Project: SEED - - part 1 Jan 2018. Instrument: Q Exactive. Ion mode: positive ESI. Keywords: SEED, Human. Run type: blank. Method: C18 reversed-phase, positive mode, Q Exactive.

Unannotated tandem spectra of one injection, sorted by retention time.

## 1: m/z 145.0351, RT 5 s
main peaks (15-100%): 84.9598 102.9702 120.9807 122.0192
other peaks (0-15%): 56.9652 85.9631 97.0076 121.9661

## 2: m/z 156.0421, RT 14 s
main peaks (15-100%): 58.0656 72.9374 74.0966 90.9477 110.0713 113.9636 131.9743 140.1432 156.0421
other peaks (0-15%): 115.9640

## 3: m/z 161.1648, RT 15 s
main peaks (15-100%): 72.0810 84.9598 102.9702 116.1069 161.1647
other peaks (0-15%): 60.0812 103.0388 117.9797 120.9809 143.9971

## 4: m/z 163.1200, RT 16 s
main peaks (15-100%): 84.9598 105.0335 106.0651 130.0651 132.0808 140.0298 150.0141 163.1233
other peaks (0-15%): 122.0192 128.9505

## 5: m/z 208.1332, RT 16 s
main peaks (15-100%): 84.9598 123.9733 143.9969 149.0597 184.9695 208.1334
other peaks (0-15%): 58.0656 102.9702 149.0115 185.9740

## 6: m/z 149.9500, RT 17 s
main peaks (15-100%): 90.9033 99.0033 105.0335 105.9629 122.0192 128.0190
other peaks (0-15%): 97.0077 100.0242 131.9295 132.0035

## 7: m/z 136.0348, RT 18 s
main peaks (15-100%): 99.0031 113.0188 122.0192 136.0348
other peaks (0-15%): 70.0654 76.9279 84.9596 91.0539 97.0076 126.9554

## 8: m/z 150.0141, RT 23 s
main peaks (15-100%): 99.0032 105.0334 122.0191 132.0036 150.0142
other peaks (0-15%): 97.0073 105.9630 123.9451 125.9608 128.0190

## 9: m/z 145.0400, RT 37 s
main peaks (15-100%): 84.9598 102.9702 120.9807 122.0192
other peaks (0-15%): 56.9652 97.0075 100.1121 121.9662 138.9914

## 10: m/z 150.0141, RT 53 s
main peaks (15-100%): 99.0032 105.0334 107.9503 122.0191 125.9609 130.9664 132.0035 150.0141
other peaks (0-15%): 89.9398 128.0190

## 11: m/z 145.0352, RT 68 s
main peaks (15-100%): 84.9598 102.9702 122.0192
other peaks (0-15%): 56.9652 85.9632 97.0075 100.1120 120.9808 121.9663 134.0125

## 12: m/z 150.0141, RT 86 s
main peaks (15-100%): 59.0496 73.0650 99.0032 105.0335 107.9503 122.0192 125.9610 132.0037 150.0142
other peaks (0-15%): 130.9665
